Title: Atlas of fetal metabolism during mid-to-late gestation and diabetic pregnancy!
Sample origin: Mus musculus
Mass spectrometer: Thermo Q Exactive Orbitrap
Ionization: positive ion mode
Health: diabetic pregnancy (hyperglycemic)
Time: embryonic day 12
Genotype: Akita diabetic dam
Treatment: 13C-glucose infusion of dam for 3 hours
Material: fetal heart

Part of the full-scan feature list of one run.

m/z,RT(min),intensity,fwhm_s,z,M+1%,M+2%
245.0801,7.21,2.1e5,16,-,-,-
104.1074,7.21,1.8e5,13,-,-,-
184.0731,7.21,1.5e5,28,-,-,-
405.1063,7.21,1.3e5,12,-,-,-
262.1029,7.21,1.2e5,19,-,-,-
452.1784,7.21,8.7e4,22,-,-,-
873.2786,7.21,8.1e4,16,1,70,-
102.1281,7.21,8.0e4,25,-,-,-
86.0606,7.21,7.8e4,47,-,-,-
283.1096,7.21,6.5e4,19,-,-,-
445.1629,7.21,6.4e4,28,-,-,-
257.7818,7.21,5.0e4,16,-,-,-
256.2634,7.21,4.0e4,37,-,-,-
98.9821,7.21,3.0e4,28,-,-,-
258.1280,7.27,2.8e5,22,-,-,-
124.9990,7.27,2.5e5,22,-,-,-
258.1601,7.27,2.5e5,12,-,-,-
523.0474,7.27,2.1e5,13,-,-,-
258.1320,7.27,1.8e5,22,-,-,-
398.0329,7.27,1.7e5,13,-,-,-
258.0711,7.27,1.6e5,16,-,-,-
90.0586,7.27,1.1e5,25,-,-,-
332.0906,7.27,9.8e4,31,-,-,-
98.9837,7.27,9.0e4,22,-,-,-
258.4395,7.27,8.9e4,22,-,-,-
86.0962,7.27,7.9e4,22,-,-,-
257.0797,7.27,7.1e4,19,-,-,-
90.0780,7.27,5.9e4,25,-,-,-
273.0179,7.27,5.9e4,25,-,-,-
328.1865,7.27,5.7e4,16,-,-,-
131.0816,7.27,5.3e4,28,-,-,-
114.0552,7.27,4.3e4,22,-,-,-
258.0835,7.32,2.4e5,25,-,-,-
132.0853,7.32,2.1e5,25,-,-,-
389.1786,7.32,2.0e5,19,-,-,-
258.0552,7.32,2.0e5,25,-,-,-
258.1675,7.32,2.0e5,19,-,-,-
773.0769,7.32,1.9e5,22,-,-,-
114.0664,7.32,1.6e5,25,-,-,-
343.1640,7.32,1.4e5,25,-,-,-
705.2226,7.32,7.8e4,19,-,-,-
156.0546,7.32,7.8e4,19,-,-,-
301.1423,7.32,7.3e4,25,-,-,-
270.1182,7.32,6.4e4,19,-,-,-
165.1386,7.32,3.2e4,22,-,-,-
263.1457,7.37,1.8e5,19,-,-,-
90.0525,7.37,1.4e5,16,-,-,-
314.1459,7.37,1.1e5,72,-,-,-
840.1403,7.37,1.0e5,16,-,-,-
593.1225,7.37,7.9e4,12,-,-,-
405.2084,7.37,7.9e4,22,-,-,-
284.0796,7.37,7.8e4,47,-,-,-
91.0524,7.37,7.4e4,22,-,-,-
90.0674,7.37,6.2e4,16,-,-,-
87.0791,7.37,5.3e4,19,-,-,-
648.0613,7.37,4.5e4,19,-,-,-
395.0239,7.37,2.9e4,13,-,-,-
90.0918,7.37,2.3e4,91,-,-,-
90.0645,7.42,2.1e5,25,-,-,-
132.0696,7.42,1.9e5,25,-,-,-
84.0448,7.42,1.7e5,9,-,-,-
132.1978,7.42,1.1e5,19,-,-,-
131.9547,7.42,9.6e4,22,-,-,-
157.0739,7.42,9.5e4,53,-,-,-
468.1085,7.42,8.9e4,19,-,-,-
751.0928,7.42,6.8e4,28,-,-,-
876.1072,7.42,6.1e4,22,-,-,-
72.0557,7.42,5.1e4,12,-,-,-
93.0750,7.42,5.1e4,22,-,-,-
167.0484,7.48,2.6e5,25,-,-,-
170.0576,7.48,2.2e5,28,-,-,-
127.0214,7.48,2.2e5,25,-,-,-
230.0955,7.48,2.0e5,22,-,-,-
127.0191,7.48,1.4e5,22,-,-,-
212.0635,7.48,1.0e5,40,-,-,-
110.0074,7.48,7.0e4,19,-,-,-
212.1033,7.48,6.8e4,66,-,-,-
146.9803,7.48,6.2e4,130,-,-,-
217.1293,7.48,5.7e4,19,-,-,-
337.1095,7.48,3.7e4,22,-,-,-
626.0801,7.53,2.7e5,25,1,16,24
126.0170,7.53,2.6e5,19,-,-,-
126.0258,7.53,2.0e5,19,-,-,-
518.0920,7.53,1.5e5,22,-,-,-
147.0510,7.53,1.5e5,28,-,-,-
125.9843,7.53,1.4e5,22,-,-,-
126.0160,7.53,1.1e5,28,-,-,-
393.0770,7.53,1.1e5,22,-,-,-
126.0591,7.53,9.8e4,28,-,-,-
725.1953,7.53,9.5e4,28,-,-,-
860.1137,7.53,8.1e4,19,-,-,-
156.0974,7.53,8.1e4,56,-,-,-
126.0410,7.53,6.6e4,28,-,-,-
189.1232,7.53,6.3e4,34,-,-,-
503.0614,7.53,6.2e4,22,-,-,-
212.0133,7.53,4.9e4,31,-,-,-
772.1446,7.53,3.1e4,25,-,-,-
157.0971,7.53,2.8e4,66,-,-,-
365.2040,7.53,2.4e4,19,-,-,-
111.0244,7.53,2.1e4,16,-,-,-
101.0713,7.58,2.3e5,28,1,13,-
278.1244,7.58,2.0e5,28,-,-,-
735.0993,7.58,2.0e5,25,-,-,-
278.0996,7.58,1.5e5,31,-,-,-
147.0662,7.58,1.2e5,25,-,-,-
130.0659,7.58,1.1e5,25,-,-,-
360.0557,7.58,1.1e5,25,-,-,-
272.0907,7.58,6.6e4,22,-,-,-
111.0266,7.58,5.7e4,16,-,-,-
762.2443,7.58,5.6e4,31,-,-,-
156.0830,7.58,5.5e4,31,-,-,-
985.1267,7.58,5.1e4,22,-,-,-
275.0894,7.58,4.9e4,25,-,-,-
520.0856,7.58,4.8e4,16,-,-,-
130.0104,7.58,4.2e4,22,-,-,-
87.0558,7.58,3.3e4,22,-,-,-
246.0218,7.58,2.7e4,19,-,-,-
237.1959,7.58,2.5e4,85,-,-,-
610.0851,7.63,2.7e5,22,1,18,27
92.0169,7.63,1.4e5,28,-,-,-
647.1301,7.63,6.1e4,22,-,-,-
737.0964,7.63,5.6e4,19,-,-,-
151.0869,7.63,4.5e4,25,-,-,-
598.0993,7.63,3.4e4,13,-,-,-
257.1495,7.63,3.4e4,34,-,-,-
862.1091,7.63,3.3e4,19,-,-,-
219.0468,7.63,2.9e4,19,-,-,-
217.1069,7.63,2.6e4,25,-,-,-
789.1300,7.68,2.0e5,22,1,32,-
73.7901,7.68,1.3e5,16,-,-,-
144.9822,7.68,1.2e5,233,-,-,-
152.0932,7.68,1.2e5,28,-,-,-
147.0622,7.68,1.1e5,25,-,-,-
147.0862,7.68,1.0e5,34,-,-,-
522.1205,7.68,1.0e5,22,-,-,-
914.1442,7.68,9.8e4,22,-,-,-
136.0613,7.68,7.1e4,22,-,-,-
542.0678,7.68,6.4e4,22,-,-,-
146.9341,7.68,6.2e4,25,-,-,-
147.2189,7.68,6.2e4,25,-,-,-
757.0813,7.68,4.7e4,16,-,-,-
130.0887,7.68,4.3e4,22,-,-,-
130.0686,7.68,4.0e4,25,-,-,-
594.0896,7.68,4.0e4,13,-,-,-
147.0474,7.68,4.0e4,22,-,-,-
469.0740,7.68,3.9e4,22,-,-,-
329.0045,7.68,2.2e4,22,-,-,-
149.0232,7.74,1.7e5,37,-,-,-
147.0884,7.74,1.5e5,22,-,-,-
321.1145,7.74,1.4e5,31,-,-,-
171.0763,7.74,1.3e5,28,-,-,-
123.0555,7.74,1.3e5,31,-,-,-
559.1578,7.74,1.1e5,25,1,24,-
258.0754,7.74,1.1e5,53,-,-,-
130.0345,7.74,9.9e4,28,-,-,-
367.1497,7.74,6.9e4,25,-,-,-
279.1285,7.74,4.5e4,19,-,-,-
669.1332,7.74,4.5e4,22,-,-,-
726.1981,7.74,4.0e4,25,-,-,-
116.0344,7.74,4.0e4,22,-,-,-
73.9016,7.74,3.3e4,16,-,-,-
378.1156,7.74,3.2e4,12,-,-,-
360.1702,7.74,2.9e4,22,-,-,-
426.0471,7.74,2.9e4,12,-,-,-
168.0691,7.74,2.9e4,31,-,-,-
382.0379,7.74,2.7e4,22,-,-,-
102.0917,7.74,2.1e4,22,-,-,-
473.1193,7.79,2.1e5,22,1,16,-
147.0640,7.79,1.4e5,28,-,-,-
413.0889,7.79,1.3e5,16,1,22,-
169.0581,7.79,8.3e4,25,-,-,-
403.1143,7.79,4.9e4,12,-,-,-
274.1223,7.79,4.6e4,22,-,-,-
173.0919,7.79,4.4e4,28,-,-,-
167.0339,7.79,4.2e4,19,-,-,-
269.1058,7.79,4.1e4,19,-,-,-
344.0655,7.79,3.3e4,16,-,-,-
212.1377,7.79,3.2e4,22,-,-,-
240.1425,7.79,3.2e4,31,-,-,-
550.1605,7.79,2.6e4,12,-,-,-
270.1090,7.79,2.2e4,12,-,-,-
272.1713,7.79,2.1e4,16,-,-,-
238.0919,7.84,1.8e5,28,1,25,20
361.1824,7.84,1.2e5,19,-,-,-
268.1022,7.84,1.2e5,28,-,-,-
220.0814,7.84,1.1e5,22,1,26,-
212.0843,7.84,1.0e5,56,-,-,-
397.0940,7.84,9.5e4,16,-,-,-
212.0865,7.84,8.6e4,28,-,-,-
244.1120,7.84,7.3e4,22,-,-,-
434.1437,7.84,6.1e4,16,-,-,-
420.1276,7.84,5.6e4,16,-,-,-
419.1090,7.84,5.6e4,16,-,-,-
323.1445,7.84,5.3e4,28,-,-,-
344.1481,7.84,4.4e4,16,-,-,-
156.0247,7.84,3.8e4,53,-,-,-
324.1493,7.84,2.7e4,22,-,-,-
111.0556,7.84,2.6e4,25,-,-,-
440.1636,7.84,2.2e4,12,-,-,-
295.1132,7.89,2.1e5,22,1,29,23
